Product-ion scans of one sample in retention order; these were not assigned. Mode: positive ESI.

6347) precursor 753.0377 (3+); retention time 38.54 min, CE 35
644.9772 <15>
671.4441 <10>
675.9258 <15>
676.6440 <8>
677.7095 <37>
703.5955 <9>
710.5397 <10>
714.8221 <33>
720.7068 <100>
883.5500 <10>
902.9817 <7>
907.5432 <11>
966.6422 <18>
967.4507 <8>
1006.8762 <9>
1011.5439 <7>
1015.8494 <38>
1945.9054 <10>

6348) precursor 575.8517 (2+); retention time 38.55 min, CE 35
323.3658 <12>
324.2961 <4>
341.3529 <16>
462.4740 <12>
567.4012 <9>
810.5479 <100>
811.5396 <33>
923.5950 <25>
924.7495 <11>
1022.6772 <17>
1023.7806 <9>

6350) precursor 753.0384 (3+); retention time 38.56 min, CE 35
645.3776 <11>
671.5544 <10>
676.0734 <15>
677.4656 <26>
678.1783 <16>
714.5917 <18>
715.3104 <8>
720.7922 <100>
907.5732 <8>
966.5127 <9>
967.1372 <12>
1015.8516 <42>
1949.5183 <8>
1961.7245 <8>
1974.2863 <10>
1982.7411 <10>
1983.9049 <9>
1992.4532 <11>

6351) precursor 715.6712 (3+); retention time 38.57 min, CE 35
634.9249 <5>
644.6404 <5>
650.2601 <9>
675.2589 <4>
677.2203 <17>
683.2247 <100>
684.0822 <15>
694.6207 <5>
733.5235 <6>
789.9030 <6>
845.7421 <9>
911.1631 <12>
917.4420 <5>
966.3297 <4>
1810.0754 <4>
1942.6356 <5>
1959.2904 <29>
1980.7678 <14>

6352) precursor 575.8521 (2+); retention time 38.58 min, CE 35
323.2829 <11>
324.3245 <6>
341.3156 <15>
405.9764 <6>
462.3633 <10>
810.5566 <100>
811.6111 <34>
923.6358 <25>
924.5989 <10>
1022.6804 <15>
1023.7519 <9>

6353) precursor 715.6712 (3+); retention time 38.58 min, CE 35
644.5297 <10>
650.2850 <5>
677.1743 <9>
683.3581 <100>
684.5381 <15>
790.1685 <4>
845.5107 <5>
911.3017 <4>
966.6619 <6>
1849.6569 <5>
1926.4041 <7>
1945.3563 <4>
1967.9602 <10>
1973.9510 <5>
1988.2203 <7>
1997.4249 <4>

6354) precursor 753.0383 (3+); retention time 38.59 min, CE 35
626.9254 <14>
645.0113 <13>
677.6934 <34>
710.8122 <13>
714.7645 <16>
720.7365 <100>
883.4916 <30>
907.5425 <16>
966.8481 <16>
1015.5574 <17>
1016.2095 <25>
1900.3362 <18>
1926.4025 <12>
1968.8903 <46>
1985.3538 <21>
1993.8792 <20>
1995.3152 <14>
1999.0975 <86>

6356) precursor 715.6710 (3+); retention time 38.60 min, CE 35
635.0307 <7>
644.5560 <9>
650.1662 <7>
662.0813 <4>
677.5049 <19>
680.4123 <5>
683.2149 <100>
684.0387 <35>
694.6780 <6>
733.6589 <7>
779.4031 <4>
790.1566 <7>
845.5420 <6>
911.2934 <7>
947.1746 <5>
966.4608 <6>
967.1303 <4>
1973.8499 <6>

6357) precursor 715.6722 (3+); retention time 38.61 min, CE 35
635.0215 <7>
644.8525 <8>
650.4316 <6>
677.1592 <12>
683.2972 <100>
684.5307 <9>
845.7091 <6>
946.9339 <6>
1918.7761 <6>
1929.9398 <5>
1932.1306 <9>
1945.7386 <8>
1951.6799 <12>
1983.5076 <38>
1984.7740 <11>
1987.1998 <6>
1990.8870 <56>
1997.7014 <13>

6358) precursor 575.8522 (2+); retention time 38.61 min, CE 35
323.3330 <13>
324.3548 <9>
341.3264 <13>
405.9620 <7>
462.6450 <15>
519.5121 <7>
567.4430 <12>
810.5690 <100>
811.6118 <46>
923.6022 <31>
924.6790 <15>
1022.7156 <22>
1023.6897 <11>

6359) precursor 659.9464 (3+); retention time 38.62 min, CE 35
621.7284 <47>
627.5148 <93>
646.7886 <22>
647.4443 <13>
668.7892 <10>
686.3336 <32>
717.8565 <14>
726.0087 <13>
774.9633 <34>
782.6329 <13>
818.2430 <43>
831.3448 <24>
832.0359 <16>
858.3718 <13>
867.1747 <100>
1947.5721 <38>
1958.4236 <15>
1967.2083 <11>

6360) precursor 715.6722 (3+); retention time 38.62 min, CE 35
644.6454 <10>
650.4993 <9>
677.4133 <14>
682.6824 <7>
683.4464 <100>
684.4905 <8>
733.6130 <5>
845.5977 <5>
966.4543 <4>
1952.8923 <6>
1954.9485 <10>
1977.8512 <23>

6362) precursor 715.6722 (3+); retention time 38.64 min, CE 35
635.0908 <4>
644.4716 <9>
650.4395 <7>
677.2407 <10>
677.9847 <7>
683.1902 <100>
684.0355 <38>
685.1019 <7>
694.5172 <5>
733.6572 <4>
790.2282 <9>
845.6879 <6>
910.9914 <5>
947.3323 <5>
967.2654 <5>
1999.7596 <4>

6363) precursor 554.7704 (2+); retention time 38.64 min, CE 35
188.0428 <6>
205.0318 <7>
415.2352 <43>
416.4293 <8>
438.8632 <13>
443.9924 <4>
452.7081 <20>
453.3475 <4>
479.4851 <7>
676.1380 <4>
694.2880 <100>
695.3688 <8>
764.2462 <4>
892.4651 <9>
904.5293 <29>
905.6560 <7>

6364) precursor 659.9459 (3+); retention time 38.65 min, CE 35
590.4221 <10>
616.4158 <16>
621.9225 <34>
627.6687 <100>
646.9462 <28>
648.4330 <9>
686.4306 <26>
717.8580 <16>
725.8746 <12>
775.1232 <28>
782.6124 <10>
817.9420 <21>
818.6897 <12>
831.7925 <37>
858.5961 <10>
867.2136 <98>
1954.6863 <11>
1955.8103 <17>

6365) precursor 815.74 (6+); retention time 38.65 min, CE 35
786.8464 <6>
829.9317 <6>
891.2625 <11>
929.4307 <8>
941.0296 <38>
945.3948 <8>
952.2646 <32>
954.7807 <6>
994.4041 <11>
1048.6917 <7>
1824.3562 <9>
1941.3783 <25>
1955.4835 <100>
1956.7318 <24>
1988.0120 <11>
1991.2175 <60>
1994.0114 <33>
1999.7831 <16>

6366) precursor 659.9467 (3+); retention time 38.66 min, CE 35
590.3255 <6>
621.7072 <13>
627.5734 <35>
646.8918 <18>
686.4351 <16>
774.8335 <9>
817.9893 <10>
823.0204 <5>
831.5329 <11>
858.4454 <8>
867.1794 <36>
1865.5994 <7>
1876.2386 <7>
1930.6868 <6>
1940.3466 <5>
1941.7220 <6>
1954.4064 <100>
1970.9788 <7>

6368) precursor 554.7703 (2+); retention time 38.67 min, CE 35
188.0926 <4>
205.0773 <6>
415.2571 <48>
438.8326 <9>
443.8596 <4>
452.7621 <17>
545.8173 <7>
651.0082 <5>
694.3156 <100>
695.3907 <9>
892.5344 <10>
904.4385 <34>
905.5383 <8>

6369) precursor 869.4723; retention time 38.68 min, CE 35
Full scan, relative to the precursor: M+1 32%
454.2847 <6>
525.2940 <4>
567.4388 <9>
606.4550 <4>
624.3337 <60>
699.4139 <73>
709.5416 <8>
719.3718 <8>
720.5958 <5>
737.3913 <100>
834.4589 <5>
852.4056 <8>

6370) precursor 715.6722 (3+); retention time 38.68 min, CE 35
635.1631 <9>
644.6867 <17>
650.3893 <15>
677.1990 <15>
683.1894 <100>
683.9790 <64>
684.9819 <8>
694.6443 <4>
733.5093 <8>
779.5950 <5>
790.0334 <9>
845.7153 <9>
910.9577 <7>
966.5268 <9>
1926.5084 <6>
1972.8839 <7>
1992.0831 <48>
1998.5358 <13>

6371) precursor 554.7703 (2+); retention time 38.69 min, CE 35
188.1025 <4>
204.9983 <9>
415.2614 <61>
416.3564 <9>
439.0612 <10>
452.8459 <21>
537.0296 <5>
545.9161 <8>
694.3660 <100>
695.4042 <29>
892.4910 <7>
893.5737 <5>
904.4529 <39>
905.5123 <16>

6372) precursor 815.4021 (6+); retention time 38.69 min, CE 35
873.2591 <9>
940.8128 <16>
952.4527 <11>
1885.4935 <22>
1905.0126 <10>
1907.1023 <11>
1933.9603 <19>
1943.1731 <16>
1946.9324 <9>
1951.8795 <9>
1953.0868 <35>
1957.0221 <58>
1969.9208 <11>
1977.2351 <10>
1979.0452 <100>
1988.2644 <19>
1992.4486 <22>
1993.5081 <8>

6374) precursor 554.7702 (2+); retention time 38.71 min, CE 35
205.0545 <5>
415.2630 <53>
438.7540 <8>
443.9456 <6>
452.7635 <17>
651.1171 <6>
694.3692 <100>
695.3447 <12>
892.5708 <12>
904.5042 <45>
905.5784 <7>

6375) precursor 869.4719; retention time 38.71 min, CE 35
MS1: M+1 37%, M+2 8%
355.2761 <5>
454.4327 <5>
525.2791 <4>
567.3321 <7>
596.4395 <5>
607.3243 <5>
624.3387 <58>
682.5002 <5>
699.3952 <84>
709.5159 <5>
719.4036 <7>
720.3534 <5>
737.3622 <100>
834.5226 <5>
851.2744 <5>
852.4945 <15>

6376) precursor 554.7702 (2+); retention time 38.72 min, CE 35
188.1168 <4>
205.0826 <6>
415.2242 <66>
416.3173 <11>
438.7594 <8>
452.8533 <22>
545.9877 <8>
694.3305 <100>
695.4437 <26>
696.4731 <5>
892.4963 <11>
893.5427 <4>
904.4831 <41>
905.4969 <13>

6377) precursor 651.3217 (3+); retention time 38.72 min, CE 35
392.8831 <7>
441.8546 <100>
486.4835 <13>
491.2935 <22>
491.9242 <9>
535.9513 <37>
618.7298 <9>
781.5961 <18>
830.9908 <10>
882.4473 <77>
883.4321 <14>
942.5176 <8>
971.5706 <19>
972.6606 <9>
981.4709 <16>
1070.6501 <38>
1071.6166 <14>
1947.7960 <16>

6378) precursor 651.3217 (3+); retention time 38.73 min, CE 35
441.8690 <100>
486.4452 <13>
491.5526 <33>
522.1129 <7>
535.9869 <39>
612.4207 <7>
618.6492 <5>
781.5744 <18>
782.4122 <6>
831.2737 <9>
882.3936 <64>
883.4246 <27>
971.5662 <18>
981.5444 <10>
982.5715 <6>
1070.6448 <33>
1071.6064 <14>
1880.1371 <17>

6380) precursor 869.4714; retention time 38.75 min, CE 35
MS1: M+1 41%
525.4117 <4>
596.4294 <6>
607.4174 <6>
623.8500 <5>
624.4775 <61>
682.4636 <5>
699.4667 <81>
709.3853 <9>
719.4001 <12>
737.4423 <100>
834.4520 <5>
851.5200 <5>
852.3539 <11>

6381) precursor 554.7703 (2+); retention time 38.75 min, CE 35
187.9840 <5>
205.0674 <7>
415.2979 <48>
416.2963 <12>
438.9998 <10>
452.8819 <20>
545.8332 <7>
694.3739 <100>
695.3717 <26>
696.4998 <4>
892.5901 <8>
904.5345 <42>
905.5549 <13>

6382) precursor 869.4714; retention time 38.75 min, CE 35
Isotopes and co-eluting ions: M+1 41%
454.2630 <6>
525.3336 <4>
567.4372 <5>
606.3235 <4>
608.3270 <5>
624.3499 <58>
625.4774 <25>
682.4222 <4>
699.3945 <84>
700.4774 <38>
709.4792 <7>
719.3609 <7>
720.4746 <11>
737.4013 <100>
738.3994 <47>
851.5103 <6>
852.4238 <13>
853.4565 <8>

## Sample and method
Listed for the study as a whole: food metagenome, blank sample
MS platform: LTQ-FT (Thermo Fisher Scientific)
Sample: food: Liquid milk; organism: food metagenome
Title: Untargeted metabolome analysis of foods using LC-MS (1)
